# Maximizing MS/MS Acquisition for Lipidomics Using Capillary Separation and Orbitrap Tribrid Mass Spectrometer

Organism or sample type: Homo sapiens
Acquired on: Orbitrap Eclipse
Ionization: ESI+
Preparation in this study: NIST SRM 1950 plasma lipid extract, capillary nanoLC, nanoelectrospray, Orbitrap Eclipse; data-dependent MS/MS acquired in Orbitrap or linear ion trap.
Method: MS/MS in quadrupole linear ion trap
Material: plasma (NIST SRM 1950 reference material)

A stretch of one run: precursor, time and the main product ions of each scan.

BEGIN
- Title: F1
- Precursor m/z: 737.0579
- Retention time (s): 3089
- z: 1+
|m/z|I|
|---|---|
|74.086|3|
|88.030|15|
|102.137|100|
|384.889|5|
|385.933|10|
|399.869|4|
|400.195|4|
|400.857|6|
|427.716|6|
|441.844|4|
|442.716|5|
|484.759|3|
|511.878|14|
|525.955|4|
|526.653|3|
|526.990|3|
|553.978|30|
|586.004|5|
|620.965|4|
|622.861|4|
|659.981|6|
|677.871|4|
END

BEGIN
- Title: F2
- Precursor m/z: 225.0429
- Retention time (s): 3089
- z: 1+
|m/z|I|
|---|---|
|54.971|100|
|57.032|4|
|69.011|3|
|72.993|18|
|83.068|54|
|121.066|3|
END

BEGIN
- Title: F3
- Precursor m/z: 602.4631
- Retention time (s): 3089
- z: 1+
|m/z|I|
|---|---|
|67.009|8|
|81.019|15|
|82.998|12|
|88.113|10|
|94.999|23|
|97.061|9|
|102.063|100|
|133.140|9|
|226.804|9|
|252.267|7|
|355.269|10|
|371.734|13|
|384.725|22|
|385.031|12|
|413.061|14|
|427.834|10|
|454.828|12|
|496.932|9|
|497.873|10|
|511.752|14|
|521.184|8|
|585.352|7|
END

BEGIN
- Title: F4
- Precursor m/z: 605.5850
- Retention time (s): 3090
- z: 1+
|m/z|I|
|---|---|
|68.992|11|
|70.960|10|
|80.932|17|
|85.052|12|
|97.134|16|
|109.136|13|
|115.942|6|
|134.959|8|
|153.137|6|
|265.200|11|
|293.174|11|
|346.408|100|
|416.057|9|
|431.058|10|
|470.678|9|
|472.893|9|
|493.106|8|
|500.093|7|
|514.866|15|
|541.696|8|
|570.603|74|
|577.070|6|
END

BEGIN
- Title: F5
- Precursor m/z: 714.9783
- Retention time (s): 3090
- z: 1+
|m/z|I|
|---|---|
|384.007|46|
|397.820|19|
|398.461|16|
|398.916|23|
|399.368|17|
|424.732|21|
|425.947|81|
|440.701|25|
|441.027|15|
|467.839|100|
|482.660|22|
|483.017|19|
|508.876|17|
|509.916|100|
|513.896|62|
|535.944|16|
|541.925|48|
|562.825|27|
|563.884|19|
|577.907|71|
|591.139|19|
|605.008|42|
END

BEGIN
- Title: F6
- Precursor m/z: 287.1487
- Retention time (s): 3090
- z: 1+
|m/z|I|
|---|---|
|54.905|23|
|56.921|11|
|69.036|36|
|73.008|9|
|80.998|21|
|83.057|10|
|97.044|10|
|99.088|100|
|111.038|41|
|117.026|11|
|123.034|7|
|125.083|9|
|133.094|15|
|149.073|7|
|161.003|14|
|163.014|9|
|177.160|9|
|189.188|8|
|199.184|15|
|213.121|7|
|217.188|8|
|269.001|7|
END

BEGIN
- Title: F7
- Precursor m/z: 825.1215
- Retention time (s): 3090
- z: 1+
|m/z|I|
|---|---|
|102.129|64|
|183.144|13|
|288.789|13|
|305.761|11|
|331.071|11|
|354.876|17|
|460.263|22|
|511.818|19|
|519.176|14|
|526.818|12|
|551.631|100|
|552.543|31|
|553.135|14|
|553.748|46|
|554.403|26|
|557.950|18|
|579.537|12|
|585.837|14|
|672.158|11|
|710.796|12|
|712.802|17|
|713.220|24|
END

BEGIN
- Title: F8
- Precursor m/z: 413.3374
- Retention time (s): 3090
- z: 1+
|m/z|I|
|---|---|
|54.987|4|
|57.076|5|
|69.043|4|
|70.999|18|
|88.080|3|
|98.920|4|
|101.078|6|
|102.105|100|
|110.968|14|
|129.150|8|
|143.159|3|
|145.022|3|
|147.049|6|
|171.033|6|
|184.084|3|
|249.166|4|
|258.834|3|
|267.214|7|
|326.215|4|
|354.706|4|
|355.834|4|
|396.273|3|
END

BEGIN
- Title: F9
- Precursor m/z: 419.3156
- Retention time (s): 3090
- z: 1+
|m/z|I|
|---|---|
|67.016|18|
|71.001|98|
|72.014|33|
|83.102|27|
|84.998|75|
|87.977|31|
|88.946|35|
|95.075|20|
|102.108|78|
|133.057|21|
|149.003|58|
|150.106|38|
|151.056|39|
|166.967|17|
|171.019|62|
|172.111|100|
|301.271|18|
|307.069|18|
|308.982|25|
|320.193|20|
|332.927|18|
|403.152|43|
END

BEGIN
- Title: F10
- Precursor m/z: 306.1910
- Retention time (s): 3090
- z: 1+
|m/z|I|
|---|---|
|72.915|5|
|88.027|15|
|99.111|100|
|113.153|5|
|165.009|3|
|203.951|3|
|236.201|4|
|288.138|5|
END

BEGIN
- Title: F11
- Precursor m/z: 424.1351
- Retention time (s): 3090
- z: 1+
|m/z|I|
|---|---|
|58.972|9|
|88.098|4|
|89.107|4|
|99.062|100|
|100.990|3|
|352.158|9|
|353.724|21|
|396.144|3|
END

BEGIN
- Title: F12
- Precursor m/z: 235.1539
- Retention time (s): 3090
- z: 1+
|m/z|I|
|---|---|
|44.933|3|
|56.975|100|
|95.058|6|
|101.084|7|
|107.002|3|
|109.077|5|
|118.098|6|
|119.127|4|
|123.068|6|
|133.129|4|
|161.106|3|
|175.005|4|
|179.115|95|
|217.191|5|
|219.146|4|
END

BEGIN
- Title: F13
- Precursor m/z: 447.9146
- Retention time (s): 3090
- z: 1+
|m/z|I|
|---|---|
|73.002|19|
|74.021|9|
|86.023|11|
|88.024|9|
|90.956|14|
|98.929|100|
|101.085|10|
|102.029|12|
|148.981|43|
|208.969|89|
|210.959|32|
|318.992|26|
|320.755|20|
|342.154|13|
|343.026|10|
|345.886|10|
|359.012|9|
|360.030|41|
|360.376|11|
|360.961|34|
|361.870|57|
|362.230|92|
END

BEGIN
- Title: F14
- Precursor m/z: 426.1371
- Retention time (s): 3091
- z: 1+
|m/z|I|
|---|---|
|70.955|6|
|86.971|5|
|101.046|33|
|102.089|5|
|184.098|7|
|191.026|5|
|229.020|49|
|270.963|37|
|289.006|5|
|325.782|4|
|348.938|10|
|354.408|5|
|355.374|48|
|355.822|100|
|356.324|7|
|369.997|12|
|382.943|5|
|383.699|35|
|397.791|6|
|398.172|5|
|408.300|5|
|409.207|8|
END

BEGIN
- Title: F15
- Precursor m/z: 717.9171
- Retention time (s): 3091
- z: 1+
|m/z|I|
|---|---|
|356.709|28|
|384.745|33|
|385.715|65|
|401.052|20|
|426.366|27|
|426.772|36|
|427.718|83|
|441.947|24|
|442.737|35|
|469.814|83|
|483.910|20|
|484.995|26|
|510.974|31|
|511.906|100|
|515.590|22|
|522.850|33|
|543.747|22|
|544.082|29|
|566.011|25|
|579.978|74|
|606.973|48|
|607.362|21|
END

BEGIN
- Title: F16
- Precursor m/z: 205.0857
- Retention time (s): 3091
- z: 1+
|m/z|I|
|---|---|
|54.936|15|
|75.999|12|
|84.046|14|
|88.085|35|
|96.997|11|
|98.957|20|
|114.946|27|
|119.034|14|
|119.887|14|
|121.134|19|
|122.060|12|
|124.066|11|
|125.031|15|
|132.955|53|
|136.139|15|
|147.891|12|
|148.916|32|
|150.043|100|
|159.952|38|
|177.927|27|
|188.067|33|
|190.958|11|
END

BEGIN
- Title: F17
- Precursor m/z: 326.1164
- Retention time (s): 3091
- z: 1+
|m/z|I|
|---|---|
|56.891|15|
|58.994|35|
|61.943|4|
|71.072|7|
|85.103|4|
|86.051|3|
|88.003|5|
|96.998|4|
|98.929|4|
|114.089|3|
|117.091|5|
|121.150|9|
|141.993|3|
|165.126|8|
|183.000|18|
|237.918|4|
|241.962|100|
|252.277|3|
|284.167|3|
END

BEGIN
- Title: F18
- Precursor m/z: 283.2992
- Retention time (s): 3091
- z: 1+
|m/z|I|
|---|---|
|54.968|11|
|88.089|38|
|142.054|100|
END

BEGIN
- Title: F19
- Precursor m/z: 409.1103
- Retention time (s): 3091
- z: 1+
|m/z|I|
|---|---|
|56.960|19|
|69.026|22|
|82.915|10|
|101.072|35|
|101.984|14|
|166.979|11|
|228.936|100|
|229.285|19|
|231.250|11|
|257.104|11|
|270.955|81|
|282.001|10|
|283.840|11|
|325.310|12|
|349.122|19|
|353.074|30|
|355.123|25|
|356.650|10|
|359.319|12|
|377.288|17|
|380.888|10|
|391.739|15|
END

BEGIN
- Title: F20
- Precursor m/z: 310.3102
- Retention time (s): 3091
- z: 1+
|m/z|I|
|---|---|
|56.939|20|
|58.938|62|
|59.962|13|
|66.903|7|
|68.969|11|
|71.054|6|
|83.030|10|
|84.991|15|
|94.945|9|
|100.917|100|
|109.069|13|
|111.123|10|
|122.905|11|
|123.910|17|
|135.018|11|
|136.981|6|
|148.860|7|
|153.072|8|
|157.003|6|
|191.013|13|
|275.147|7|
|293.260|13|
END

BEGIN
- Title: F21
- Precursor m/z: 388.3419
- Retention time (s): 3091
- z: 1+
|m/z|I|
|---|---|
|56.915|11|
|71.017|23|
|72.944|13|
|74.009|5|
|88.053|6|
|89.090|4|
|101.021|27|
|111.081|68|
|129.007|100|
|147.047|52|
|222.016|5|
|224.284|4|
|225.068|8|
|226.008|6|
|227.032|6|
|241.155|8|
|283.154|4|
|284.902|11|
|297.899|5|
|301.953|6|
|355.117|19|
|371.388|5|
END

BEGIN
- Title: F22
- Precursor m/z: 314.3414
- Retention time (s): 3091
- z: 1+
|m/z|I|
|---|---|
|54.942|34|
|56.916|7|
|81.060|15|
|91.044|100|
|92.087|50|
|99.047|5|
|149.028|42|
|149.964|27|
|225.038|42|
END

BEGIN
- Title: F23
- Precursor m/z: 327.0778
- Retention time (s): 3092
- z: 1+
|m/z|I|
|---|---|
|57.048|9|
|73.003|6|
|91.003|10|
|98.914|21|
|102.045|9|
|152.900|3|
|221.003|84|
|225.049|31|
|226.802|3|
|230.053|3|
|234.046|9|
|239.038|100|
|311.096|3|
END

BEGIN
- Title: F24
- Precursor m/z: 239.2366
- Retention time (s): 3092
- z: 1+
|m/z|I|
|---|---|
|44.928|56|
|55.001|9|
|56.990|40|
|58.962|11|
|69.009|9|
|73.001|50|
|81.070|9|
|83.051|13|
|89.094|32|
|90.995|87|
|97.087|8|
|105.039|48|
|109.057|19|
|119.010|12|
|123.107|18|
|133.080|30|
|145.967|8|
|149.136|10|
|163.094|21|
|179.153|12|
|193.097|13|
|221.053|100|
END

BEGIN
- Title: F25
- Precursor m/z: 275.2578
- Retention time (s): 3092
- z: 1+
|m/z|I|
|---|---|
|56.936|22|
|71.002|20|
|74.968|6|
|82.988|7|
|105.017|100|
|107.088|9|
|111.016|5|
|113.012|5|
|121.001|13|
|123.047|22|
|132.998|9|
|148.959|15|
|151.014|5|
|160.963|7|
|173.151|6|
|176.967|9|
|187.153|12|
|197.029|55|
|201.208|16|
|219.106|6|
|246.960|5|
|257.040|23|
END

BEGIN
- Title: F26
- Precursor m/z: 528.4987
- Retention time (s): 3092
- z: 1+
|m/z|I|
|---|---|
|102.134|100|
|103.125|22|
|104.029|18|
|184.084|25|
|511.399|3|
END

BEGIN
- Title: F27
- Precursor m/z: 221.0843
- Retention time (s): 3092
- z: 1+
|m/z|I|
|---|---|
|57.048|4|
|73.021|23|
|75.044|8|
|91.038|17|
|93.009|8|
|99.046|4|
|121.021|5|
|149.028|100|
|163.103|3|
|177.024|7|
|205.003|4|
|209.003|8|
END

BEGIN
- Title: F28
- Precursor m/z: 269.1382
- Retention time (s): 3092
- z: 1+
|m/z|I|
|---|---|
|55.953|14|
|56.948|16|
|58.994|5|
|69.041|3|
|71.020|16|
|81.976|3|
|83.974|4|
|88.073|8|
|95.106|4|
|99.011|100|
|99.893|42|
|109.118|3|
|155.169|3|
|155.925|3|
|158.186|9|
|197.009|4|
|227.877|4|
|242.042|3|
END

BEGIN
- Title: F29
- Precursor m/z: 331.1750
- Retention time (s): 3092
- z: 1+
|m/z|I|
|---|---|
|54.977|10|
|57.008|7|
|69.005|6|
|70.997|5|
|81.015|10|
|83.029|7|
|90.953|11|
|92.020|4|
|94.960|6|
|98.959|100|
|108.035|5|
|109.050|9|
|111.102|3|
|117.060|14|
|123.068|5|
|148.973|3|
|176.790|4|
|228.833|7|
|270.927|5|
|313.216|12|
END

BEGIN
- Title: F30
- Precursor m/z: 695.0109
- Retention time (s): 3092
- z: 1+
|m/z|I|
|---|---|
|73.081|9|
|148.975|42|
|166.998|23|
|220.968|83|
|225.017|79|
|227.153|7|
|239.116|100|
|281.144|22|
|295.105|79|
|298.995|71|
|369.059|61|
|400.807|6|
|402.662|14|
|429.104|8|
|429.804|17|
|442.864|6|
|486.904|6|
|513.173|11|
|513.848|8|
|528.979|14|
|556.100|31|
|634.026|6|
END
